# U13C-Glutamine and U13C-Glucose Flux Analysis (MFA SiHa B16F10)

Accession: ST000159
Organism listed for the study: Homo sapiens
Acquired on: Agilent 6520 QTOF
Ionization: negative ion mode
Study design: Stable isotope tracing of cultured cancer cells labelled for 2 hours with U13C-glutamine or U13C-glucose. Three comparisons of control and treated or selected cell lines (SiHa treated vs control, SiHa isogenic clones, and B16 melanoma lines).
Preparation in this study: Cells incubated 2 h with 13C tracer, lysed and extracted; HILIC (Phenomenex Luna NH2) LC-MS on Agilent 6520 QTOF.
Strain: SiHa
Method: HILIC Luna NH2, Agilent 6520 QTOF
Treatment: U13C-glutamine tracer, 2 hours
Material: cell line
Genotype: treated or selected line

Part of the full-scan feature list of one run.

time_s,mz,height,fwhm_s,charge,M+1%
229,224.089,3.6e3,61,-,-
230,747.519,4.9e4,25,1,48
230,435.296,1.5e4,23,-,-
230,187.007,1.2e4,17,1,10
231,859.614,5.5e3,24,-,-
232,255.233,2.0e5,21,1,18
232,283.162,9.5e3,45,1,13
232,85.030,5.6e3,95,-,-
233,436.300,4.2e3,22,-,-
234,253.217,3.0e4,22,1,20
234,838.559,3.5e3,33,1,55
236,132.092,4.3e3,55,-,-
237,297.243,5.3e3,31,1,29
238,241.217,4.9e3,24,-,-
239,547.168,1.8e4,84,-,-
239,304.052,4.0e3,58,1,22
239,814.559,3.8e3,33,-,-
239,736.501,3.5e3,36,-,-
240,131.036,6.1e3,63,-,-
241,130.088,6.4e5,57,1,7
241,227.201,1.3e4,26,1,19
242,369.120,1.0e5,82,1,16
242,368.116,4.4e4,90,-,-
242,312.162,2.5e4,49,1,15
243,371.133,1.3e4,69,-,-
243,101.025,1.0e4,67,1,8
243,299.139,3.9e3,55,-,-
245,311.154,4.8e4,53,-,-
245,353.049,1.5e4,24,1,23
246,181.071,8.4e4,86,1,8
246,119.036,4.1e4,79,-,-
246,881.519,6.7e3,22,1,55
246,762.517,6.4e3,26,-,-
246,371.060,5.2e3,18,1,28
247,548.172,4.4e3,84,-,-
248,310.151,3.6e5,53,-,-
248,113.025,2.3e4,89,-,-
248,546.172,4.4e3,82,-,-
249,89.025,5.2e4,64,-,-
249,342.159,5.8e3,75,-,-
249,907.534,4.7e3,24,1,62
250,269.211,7.3e3,25,1,20
250,356.117,5.5e3,28,-,-
250,149.045,5.1e3,59,-,-
250,157.036,3.7e3,40,-,-
251,161.045,2.2e4,61,-,-
251,143.035,1.1e4,68,-,-
251,831.503,4.9e3,20,1,50
252,71.015,9.5e3,66,-,-
253,883.534,3.5e4,21,1,52
254,298.147,1.0e4,43,-,-
255,857.519,1.3e4,21,1,51
256,59.015,2.5e4,85,-,-
256,107.036,4.5e3,49,-,-
256,869.553,4.4e3,23,1,47
257,179.056,2.3e5,137,-,-
257,909.551,1.4e4,24,1,58
258,833.518,6.9e4,19,1,47
260,296.135,1.8e5,52,-,-
260,180.059,1.7e4,136,-,-
260,720.496,8.7e3,33,1,49
260,847.544,3.7e3,17,1,59
260,871.549,3.5e3,21,1,53
261,807.502,1.7e4,19,1,47
261,911.565,9.5e3,29,1,50
262,885.549,6.0e4,25,1,48
262,859.534,3.0e4,20,1,48
263,269.147,8.7e3,51,-,-
264,297.138,2.3e4,53,-,-
264,168.066,1.3e4,49,-,-
264,293.176,6.0e3,31,1,19
264,199.170,4.6e3,30,1,14
270,775.549,7.4e3,34,1,62
270,198.074,4.3e3,64,1,14
270,150.055,3.5e3,53,-,-
276,835.533,3.3e4,50,1,46
276,255.132,7.1e3,39,-,-
277,861.550,4.3e4,45,1,49
278,285.108,5.3e3,47,-,-
282,116.072,3.9e5,67,1,7
282,271.101,1.0e4,51,-,-
283,328.140,5.4e3,37,1,21
286,465.172,4.8e3,63,1,36
289,373.174,9.5e3,54,1,20
290,253.123,5.2e3,31,-,-
290,847.611,4.8e3,28,-,-
293,873.618,4.7e3,23,1,57
295,790.558,1.2e4,42,-,-
295,171.138,5.6e3,42,1,16
296,792.548,4.1e3,39,-,-
297,303.132,5.9e3,30,-,-
298,816.575,1.3e4,41,-,-
299,405.153,1.4e4,105,-,-
299,791.561,5.4e3,45,-,-
299,818.566,4.3e3,49,1,49
299,318.115,3.5e3,38,-,-
301,817.578,6.8e3,43,-,-
302,344.134,8.6e4,47,-,-
302,211.078,3.9e3,117,-,-
303,164.071,3.8e5,44,1,10
303,157.123,2.4e4,40,-,-
306,345.137,1.6e4,49,-,-
307,376.143,4.5e3,44,-,-
308,147.045,2.2e4,45,-,-
309,346.143,5.1e3,44,-,-
310,746.512,1.2e4,37,-,-
310,913.582,3.6e3,51,-,-
311,764.524,7.9e3,38,1,48
312,887.566,4.6e4,41,-,-
312,390.148,4.2e3,35,1,38
312,351.132,4.1e3,41,-,-
312,166.076,3.9e3,41,-,-
314,211.079,3.4e3,29,-,-
315,383.145,3.6e4,36,-,-
315,714.507,8.6e3,37,-,-
315,88.041,6.9e3,112,-,-
317,772.527,6.4e3,35,1,55
318,888.569,2.3e4,39,-,-
318,421.174,1.0e4,50,-,-
319,203.082,1.1e5,37,1,13
319,328.108,2.6e4,56,-,-
319,384.148,7.9e3,36,1,28
319,715.510,3.7e3,38,-,-
321,889.578,1.8e4,51,-,-
321,864.568,1.7e4,44,-,-
321,356.134,3.7e3,34,-,-
323,148.043,5.3e4,57,1,8
323,387.172,9.1e3,95,-,-
323,329.111,4.2e3,56,-,-
323,901.581,3.5e3,38,1,53
324,863.565,3.4e4,46,-,-
325,129.055,1.0e4,47,-,-
325,460.184,1.0e4,38,-,-
326,171.103,1.2e4,55,-,-
326,865.572,5.7e3,46,-,-
326,498.288,4.7e3,37,-,-
327,890.582,7.9e3,57,-,-
327,240.080,4.7e3,74,-,-
330,842.589,4.5e3,86,1,55
336,239.076,4.6e4,81,-,-
337,143.107,3.7e3,53,-,-
340,359.119,1.0e4,50,-,-
343,221.012,1.0e4,54,-,-
343,201.037,4.4e3,46,-,-
344,239.022,4.9e3,36,-,-
346,722.512,1.6e4,57,-,-
347,114.056,5.6e3,61,-,-
349,119.068,4.4e3,16,-,-
350,723.515,7.5e3,59,-,-
350,268.103,4.1e3,42,-,-
351,804.577,3.7e3,58,-,-
358,749.530,7.0e3,61,-,-
362,748.527,1.5e4,58,-,-
366,776.574,3.9e3,69,-,-
377,774.546,4.2e3,55,-,-
385,256.095,4.0e3,80,-,-
388,317.121,4.6e3,145,-,-
391,352.083,6.1e3,68,-,-
394,318.098,1.0e4,78,-,-
396,316.116,3.4e4,97,-,-
396,242.079,2.0e4,98,1,11
396,171.006,1.3e4,77,-,-
399,792.573,8.3e3,51,-,-
400,154.946,1.3e4,134,-,-
400,136.936,3.5e3,123,-,-
404,793.577,3.8e3,50,-,-
405,172.957,2.1e4,160,-,-
406,130.052,5.9e3,72,-,-
409,794.560,3.9e3,54,-,-
411,371.058,1.2e4,33,1,23
415,820.580,9.2e3,62,-,-
419,572.480,8.5e3,43,1,41
419,821.580,4.2e3,59,-,-
425,818.590,2.4e4,62,-,-
426,437.168,1.5e4,46,-,-
426,536.504,6.5e3,37,-,-
428,285.098,7.1e3,212,-,-
431,819.594,1.2e4,62,-,-
431,406.155,5.7e3,83,1,41
432,211.077,3.8e3,96,-,-
433,202.047,6.7e3,57,-,-
435,392.137,4.8e3,70,-,-
436,596.524,5.9e3,37,-,-
437,808.512,3.7e3,25,1,57
437,599.232,3.7e3,87,1,50
439,360.128,5.2e3,69,-,-
441,160.043,4.3e3,21,-,-
441,465.172,4.2e3,84,-,-
442,834.528,9.9e3,28,1,58
442,939.644,4.2e3,48,-,-
444,399.095,3.4e3,62,-,-
445,192.065,4.8e3,24,-,-
446,716.522,6.3e3,54,1,47
446,845.610,5.7e3,63,-,-
446,846.598,4.3e3,62,-,-
448,784.513,4.4e3,30,1,49
450,383.120,7.2e3,56,-,-
452,836.542,7.2e3,40,1,53
454,758.497,1.3e4,27,1,46
454,844.606,1.1e4,62,-,-
454,810.528,7.0e3,37,1,54
461,766.537,5.7e3,63,-,-
465,732.481,5.2e3,27,1,47
465,121.028,4.2e3,21,-,-
469,146.026,6.7e3,30,-,-
470,180.065,3.2e5,59,1,10
470,742.538,1.1e4,57,1,47
470,190.052,9.7e3,24,-,-
470,381.108,5.6e3,50,-,-
471,787.531,2.6e4,28,-,-
473,327.061,8.9e3,38,1,17
473,163.038,8.1e3,58,-,-
474,786.528,5.3e4,28,-,-
475,762.519,6.5e3,28,-,-
478,176.040,6.0e3,46,-,-
479,760.512,5.1e4,28,1,46
479,178.048,2.3e4,26,-,-
479,134.059,3.5e3,27,-,-
480,812.543,1.2e4,36,1,49
481,166.016,5.7e3,22,-,-
481,838.558,4.2e3,42,-,-
484,249.022,7.7e3,19,1,9
487,271.002,1.2e4,33,1,8
487,499.049,3.7e3,17,1,16
488,124.006,2.1e5,36,1,4
488,286.976,4.2e3,34,-,-
495,774.530,5.4e3,44,-,-
497,265.146,3.6e3,85,-,-
498,297.073,9.4e3,19,-,-
502,118.050,5.5e4,76,-,-
504,323.145,1.2e4,15,-,-
504,291.116,6.7e3,19,-,-
505,74.024,8.1e3,75,-,-
506,700.527,4.9e3,69,-,-
506,339.118,4.4e3,15,-,-
522,443.130,4.1e3,90,-,-
534,815.562,3.7e3,66,-,-
538,814.559,6.8e3,79,-,-
541,215.032,6.6e3,77,-,-
542,441.131,8.4e3,92,-,-
544,788.544,4.4e4,66,1,48
548,208.037,1.1e4,77,-,-
553,781.569,4.7e3,64,-,-
555,782.565,4.9e3,63,1,46
556,151.077,7.7e3,68,-,-
557,539.137,6.4e3,60,-,-
559,780.566,9.8e3,66,-,-
559,210.034,4.1e3,80,-,-
561,114.056,6.0e3,78,-,-
563,127.050,6.9e3,68,-,-
564,149.074,2.4e4,67,-,-
564,148.070,4.8e3,66,-,-
565,132.067,5.0e4,78,-,-
566,133.051,1.9e4,78,-,-
567,150.078,7.4e5,69,-,-
567,152.081,5.1e3,67,-,-
567,258.920,3.7e3,62,-,-
568,145.060,7.9e4,69,1,8
570,955.972,3.0e4,46,1,21
570,325.029,4.0e3,79,1,24
570,274.051,3.5e3,20,1,18
571,247.040,1.6e4,77,-,-
574,249.036,6.5e3,81,-,-
574,261.055,4.3e3,65,1,22
576,345.089,4.1e3,87,-,-
577,216.068,1.8e4,11,-,-
578,277.073,4.2e3,15,-,-
579,202.052,3.8e4,14,1,9
579,201.057,1.0e4,14,-,-
579,309.082,6.2e3,16,1,21
580,298.989,7.2e3,13,-,-
582,187.041,1.6e5,9,1,7
582,186.045,3.7e4,9,-,-
582,115.021,1.2e4,12,-,-
583,270.975,1.2e4,17,1,16
583,288.986,8.4e3,14,1,19
584,221.012,1.7e4,13,1,14
586,189.044,5.9e3,8,-,-
586,405.070,3.7e3,18,1,25
588,190.070,5.8e3,10,-,-
589,189.040,6.4e3,11,-,-
593,160.061,5.1e3,16,-,-
596,804.609,3.5e3,67,1,52
600,321.080,7.3e3,22,-,-
601,322.077,2.9e4,23,1,18
601,452.177,4.8e3,25,1,37
602,254.079,2.3e4,22,1,13
602,400.054,4.9e3,27,-,-
602,439.166,3.8e3,13,-,-
603,445.199,1.4e4,14,-,-
603,226.089,5.8e3,22,1,16
603,549.174,4.8e3,14,1,26
603,444.203,3.7e3,15,-,-
604,218.103,4.6e5,21,1,10
604,146.081,2.3e4,21,1,8
605,437.213,3.2e4,16,-,-
606,88.041,5.9e3,20,-,-
613,128.035,2.0e4,19,1,7
613,155.064,6.5e3,42,1,13
615,372.107,7.6e3,14,1,19
616,154.062,7.7e4,41,-,-
616,133.052,3.2e4,20,-,-
617,152.995,2.5e4,17,1,5
619,287.142,4.1e3,18,2,37
623,176.045,7.1e3,70,-,-
625,214.048,2.0e4,33,-,-
630,146.046,3.6e4,20,1,7
630,116.035,4.1e3,21,-,-
631,74.025,3.6e3,20,-,-
633,207.069,9.4e3,129,-,-
638,217.083,4.5e3,20,-,-
646,211.000,4.8e3,19,-,-
650,273.127,2.2e4,19,2,33
651,172.957,2.5e4,198,-,-
652,154.947,1.4e4,196,-,-
652,274.127,3.8e3,17,-,-
656,135.030,2.0e4,26,-,-
659,175.043,2.2e4,216,-,-
661,136.936,4.2e3,81,-,-
683,232.924,5.8e3,77,-,-
690,358.942,4.8e3,20,-,-
703,181.009,5.3e3,100,-,-
703,441.131,4.1e3,64,1,44
703,340.990,3.7e3,73,-,-
704,165.040,6.2e3,37,1,11
706,980.017,2.8e5,5,1,21
706,119.036,7.1e4,5,1,7
706,1040.040,5.2e4,4,1,28
706,805.985,4.8e4,5,1,17
706,966.001,1.9e4,4,1,49
706,982.996,8.2e3,5,-,-
706,999.921,6.2e3,5,-,-
706,705.992,5.7e3,5,1,14
707,1001.920,6.0e3,6,-,-
708,440.939,4.0e3,52,-,-
711,142.020,8.6e3,77,-,-
711,492.989,7.2e3,52,-,-
711,469.027,6.6e3,43,1,18
711,127.001,4.8e3,62,-,-
712,387.025,1.6e4,51,-,-
712,427.017,7.0e3,57,-,-
713,345.015,1.5e4,63,-,-
714,245.043,1.1e4,30,-,-
714,574.992,3.7e3,42,-,-
715,305.022,2.1e4,55,1,11
715,509.016,3.7e3,38,-,-
717,328.984,1.5e4,82,-,-
717,410.986,1.3e4,63,1,15
717,276.942,4.2e3,134,-,-
718,141.017,1.7e5,78,-,-
718,59.015,3.6e4,86,-,-
718,263.011,5.6e3,79,1,10
718,358.942,4.8e3,50,-,-
719,195.051,2.2e4,25,1,9
719,223.019,1.3e4,62,-,-
719,450.979,4.4e3,66,1,15
720,280.968,4.1e3,68,-,-
727,151.026,1.5e4,22,1,12
730,368.976,6.0e3,80,1,11
736,352.944,3.9e3,92,-,-
737,246.981,1.5e4,98,-,-
738,255.107,3.8e3,47,-,-
743,176.983,2.1e4,132,-,-
744,173.104,9.2e3,58,1,13
745,232.925,5.3e3,77,-,-
746,286.973,6.4e3,97,-,-
752,195.082,3.5e3,31,-,-
754,1040.039,6.6e3,6,1,34
757,204.970,5.3e3,81,-,-
758,270.941,4.6e3,72,-,-
760,198.965,5.6e3,86,-,-
774,254.960,5.3e3,145,-,-
779,194.939,5.1e3,74,-,-
784,156.953,3.9e3,60,-,-
786,167.021,7.0e3,17,-,-
787,188.939,1.4e4,53,-,-
787,294.903,7.6e3,53,-,-
789,122.968,4.5e3,35,-,-
789,334.895,3.9e3,54,-,-
792,228.931,5.5e3,52,-,-
795,116.963,7.5e3,48,-,-
796,333.059,8.2e3,17,1,13
800,259.977,5.2e3,11,1,15
801,194.005,5.1e3,12,-,-
801,157.024,3.6e3,21,-,-
803,236.016,4.3e3,14,-,-
804,154.014,2.8e4,18,1,10
805,158.027,1.6e4,19,-,-
806,313.047,8.3e3,15,-,-
806,335.029,8.0e3,15,1,9
806,331.017,6.9e3,14,-,-
807,134.039,2.2e4,20,-,-
807,309.034,7.1e3,14,-,-
808,291.065,2.7e4,15,1,11
808,295.079,7.5e3,16,-,-
808,290.062,7.0e3,13,-,-
809,132.033,1.6e5,19,-,-
809,287.052,2.2e4,14,1,17
810,136.046,9.7e4,19,1,1
810,332.079,6.5e3,18,-,-
